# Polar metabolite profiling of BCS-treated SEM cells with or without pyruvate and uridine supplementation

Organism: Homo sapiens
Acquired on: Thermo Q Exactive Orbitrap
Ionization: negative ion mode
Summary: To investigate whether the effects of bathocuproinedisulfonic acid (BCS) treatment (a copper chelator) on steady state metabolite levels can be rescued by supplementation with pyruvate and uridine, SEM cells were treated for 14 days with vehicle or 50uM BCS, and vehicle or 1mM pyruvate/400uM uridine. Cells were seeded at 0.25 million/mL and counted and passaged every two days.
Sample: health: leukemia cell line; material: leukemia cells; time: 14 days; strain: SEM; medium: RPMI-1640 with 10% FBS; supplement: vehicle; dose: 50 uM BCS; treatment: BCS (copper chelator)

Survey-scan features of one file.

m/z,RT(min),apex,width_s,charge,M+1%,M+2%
226.049,9.79,6.9e4,9,-,-,-
427.125,9.79,6.3e4,7,-,-,-
134.047,9.80,3.0e5,13,-,-,-
95.962,9.80,1.4e5,12,-,-,-
184.038,9.80,1.2e5,12,-,-,-
131.071,9.80,1.1e5,27,-,-,-
189.052,9.80,8.2e4,12,-,-,-
220.032,9.80,7.9e4,5,-,-,-
343.091,9.80,7.4e4,9,-,-,-
374.086,9.82,1.8e5,13,-,-,-
550.117,9.82,9.4e4,15,1,27,-
566.114,9.82,8.2e4,7,-,-,-
167.989,9.82,6.5e4,10,-,-,-
164.035,9.82,5.9e4,15,-,-,-
300.049,9.84,1.4e5,9,-,-,-
686.125,9.85,7.0e5,9,1,32,13
689.129,9.85,9.8e4,9,-,-,-
334.125,9.85,8.2e4,10,-,-,-
364.069,9.87,6.6e4,14,-,-,-
251.024,9.87,2.8e5,10,-,-,-
525.036,9.87,2.3e5,10,1,24,-
197.978,9.87,2.1e5,24,-,-,-
197.977,9.87,2.0e5,16,-,-,-
172.958,9.87,9.4e4,18,-,-,-
163.073,9.87,6.6e4,16,-,-,-
247.094,9.87,6.2e4,6,-,-,-
224.028,9.87,5.7e4,10,-,-,-
364.991,9.89,8.9e5,3,1,17,-
393.049,9.89,7.4e5,6,1,18,-
359.043,9.89,7.1e5,3,-,-,-
351.057,9.89,6.5e5,3,-,-,-
566.980,9.89,2.8e5,3,-,-,-
426.937,9.89,1.6e5,3,-,-,-
260.992,9.89,1.4e5,4,-,-,-
362.994,9.89,1.4e5,3,-,-,-
275.013,9.89,1.3e5,3,-,-,-
348.042,9.89,1.2e5,3,-,-,-
361.022,9.89,7.7e4,3,-,-,-
229.986,9.89,7.4e4,3,-,-,-
319.078,9.89,6.5e4,10,-,-,-
330.047,9.89,6.3e4,15,-,-,-
307.065,9.90,1.3e6,10,1,10,5
155.000,9.90,9.5e5,15,-,-,-
155.993,9.90,8.1e5,15,-,-,-
71.014,9.90,3.5e5,18,-,-,-
392.052,9.90,2.0e5,9,-,-,-
858.141,9.90,1.4e5,10,-,-,-
138.986,9.90,1.1e5,22,-,-,-
226.083,9.90,9.3e4,10,-,-,-
197.913,9.90,7.3e4,13,-,-,-
267.072,9.90,6.6e4,9,-,-,-
319.040,9.90,6.5e4,10,-,-,-
135.971,9.90,6.3e4,9,-,-,-
335.042,9.90,6.0e4,7,-,-,-
526.085,9.92,6.8e4,7,-,-,-
675.073,9.92,1.1e6,9,1,26,15
123.999,9.92,7.3e5,55,-,-,-
354.073,9.92,2.4e5,9,-,-,-
473.081,9.92,2.1e5,11,1,23,-
197.057,9.92,1.4e5,10,-,-,-
193.035,9.92,1.3e5,13,-,-,-
371.020,9.92,1.2e5,10,-,-,-
229.959,9.92,1.2e5,30,-,-,-
236.037,9.92,1.0e5,9,-,-,-
248.983,9.92,9.5e4,6,-,-,-
122.033,9.92,7.8e4,27,-,-,-
260.071,9.92,7.7e4,9,-,-,-
249.062,9.92,6.8e4,13,-,-,-
345.024,9.92,6.6e4,6,-,-,-
341.109,9.92,5.9e4,9,-,-,-
108.004,9.95,1.8e5,56,-,-,-
678.077,9.95,1.8e5,6,-,-,-
192.988,9.95,1.2e5,9,-,-,-
412.064,9.95,9.9e4,9,-,-,-
133.087,9.95,7.0e4,24,-,-,-
111.020,9.95,6.4e4,24,-,-,-
423.022,9.95,6.1e4,5,-,-,-
125.766,9.95,5.9e4,7,-,-,-
370.023,9.95,5.9e4,6,-,-,-
343.020,9.97,1.3e6,8,1,7,-
489.075,9.97,7.2e4,12,-,-,-
697.054,9.97,1.6e5,8,1,22,-
191.010,9.97,1.4e5,12,-,-,-
153.990,9.97,1.2e5,16,-,-,-
385.015,9.97,9.9e4,12,-,-,-
426.041,9.97,8.9e4,7,-,-,-
129.014,9.97,6.6e4,6,-,-,-
213.149,9.97,6.4e4,18,-,-,-
128.007,9.97,6.2e4,9,-,-,-
148.994,9.97,6.0e4,13,-,-,-
227.129,9.97,5.6e4,9,-,-,-
364.037,9.99,2.9e5,10,-,-,-
413.066,9.99,6.6e4,18,-,-,-
537.016,9.99,6.3e4,7,-,-,-
410.047,10.00,1.3e6,18,-,-,-
431.077,10.00,4.3e5,16,1,22,-
395.027,10.00,1.4e5,9,-,-,-
393.037,10.00,1.1e5,13,-,-,-
446.033,10.00,9.7e4,9,-,-,-
199.134,10.00,8.0e4,39,-,-,-
406.044,10.00,7.2e4,13,-,-,-
389.031,10.00,6.8e4,10,-,-,-
379.029,10.00,6.2e4,13,-,-,-
376.021,10.00,6.1e4,4,-,-,-
523.075,10.00,6.0e4,4,-,-,-
423.059,10.00,5.8e4,17,-,-,-
386.979,10.00,5.8e4,8,-,-,-
448.995,10.00,5.7e4,18,-,-,-
275.041,10.00,5.6e4,22,-,-,-
546.099,10.02,1.2e5,13,-,-,-
475.066,10.02,3.1e5,13,1,22,-
98.025,10.02,1.7e5,168,-,-,-
198.060,10.02,8.7e4,15,-,-,-
189.052,10.02,8.6e4,18,-,-,-
323.015,10.02,8.3e4,10,-,-,-
123.015,10.02,5.7e4,10,-,-,-
390.036,10.05,7.5e5,19,-,-,-
164.056,10.05,7.0e5,21,-,-,-
210.034,10.05,6.4e5,21,-,-,-
420.072,10.05,3.8e5,14,1,32,-
339.057,10.05,2.4e5,9,-,-,-
130.999,10.05,2.2e5,21,-,-,-
191.011,10.05,1.7e5,17,-,-,-
129.014,10.05,1.2e5,7,-,-,-
566.114,10.05,1.1e5,13,1,25,-
127.076,10.05,1.0e5,168,-,-,-
382.080,10.05,9.5e4,15,-,-,-
208.046,10.05,8.3e4,15,-,-,-
191.089,10.05,8.1e4,13,-,-,-
191.032,10.05,6.9e4,9,-,-,-
86.025,10.05,6.8e4,10,-,-,-
129.059,10.05,6.2e4,17,-,-,-
584.124,10.07,1.2e5,12,-,-,-
130.023,10.07,9.4e5,21,1,17,-
147.023,10.07,2.0e5,10,-,-,-
405.029,10.07,1.5e5,18,-,-,-
598.037,10.07,6.0e4,7,-,-,-
86.033,10.07,5.8e4,14,-,-,-
135.986,10.07,5.6e4,9,-,-,-
487.100,10.09,1.7e5,10,1,24,-
361.039,10.09,1.0e5,15,-,-,-
487.021,10.09,5.7e4,20,-,-,-
71.014,10.10,4.9e5,9,-,-,-
364.057,10.10,4.9e5,9,-,-,-
346.047,10.10,3.9e5,9,-,-,-
443.014,10.10,3.8e5,15,1,17,-
392.035,10.10,3.8e5,19,-,-,-
411.048,10.10,3.7e5,16,-,-,-
425.004,10.10,3.0e5,15,-,-,-
303.053,10.10,2.7e5,6,-,-,-
217.016,10.10,2.6e5,18,-,-,-
323.029,10.10,2.4e5,10,1,5,-
343.029,10.10,1.4e5,16,-,-,-
277.144,10.10,1.4e5,104,-,-,-
173.026,10.10,1.3e5,7,-,-,-
461.024,10.10,1.2e5,10,-,-,-
447.991,10.10,1.1e5,15,-,-,-
408.058,10.10,9.0e4,9,-,-,-
381.014,10.10,8.8e4,9,-,-,-
520.990,10.10,7.6e4,12,1,44,-
216.020,10.10,7.3e4,15,-,-,-
402.107,10.10,6.3e4,5,-,-,-
306.985,10.12,9.4e5,3,1,15,-
257.981,10.12,8.5e5,3,-,-,-
364.991,10.12,4.2e5,3,-,-,-
259.986,10.12,1.5e5,3,-,-,-
331.048,10.12,1.2e5,5,-,-,-
586.993,10.12,1.2e5,4,-,-,-
260.992,10.12,8.7e4,6,-,-,-
83.014,10.12,8.2e5,24,-,-,-
73.029,10.12,4.4e5,17,-,-,-
294.050,10.12,3.0e5,9,-,-,-
166.044,10.12,1.6e5,18,-,-,-
103.040,10.12,1.4e5,15,-,-,-
466.001,10.12,8.1e4,12,-,-,-
313.044,10.12,6.4e4,9,-,-,-
130.051,10.12,6.3e4,38,-,-,-
213.002,10.12,6.0e4,15,-,-,-
358.994,10.12,6.0e4,9,-,-,-
441.049,10.14,2.1e5,17,1,22,-
439.013,10.14,6.0e4,11,-,-,-
423.040,10.15,3.5e5,15,-,-,-
346.056,10.15,2.3e5,12,-,-,-
95.980,10.15,2.0e5,97,-,-,-
147.024,10.15,1.9e5,9,-,-,-
640.032,10.15,1.3e5,11,1,20,-
96.977,10.15,1.3e5,127,-,-,-
177.040,10.15,1.1e5,14,-,-,-
853.057,10.15,9.4e4,6,-,-,-
163.113,10.15,7.8e4,66,-,-,-
448.004,10.15,7.7e4,12,-,-,-
170.028,10.15,6.2e4,32,-,-,-
281.028,10.17,1.3e5,16,-,-,-
481.039,10.17,1.2e5,11,1,15,-
211.034,10.17,1.6e5,16,-,-,-
381.543,10.17,8.4e4,6,1,14,-
102.028,10.17,7.2e4,29,-,-,-
820.086,10.17,6.9e4,8,-,-,-
217.035,10.17,6.7e4,12,-,-,-
239.129,10.17,6.2e4,5,-,-,-
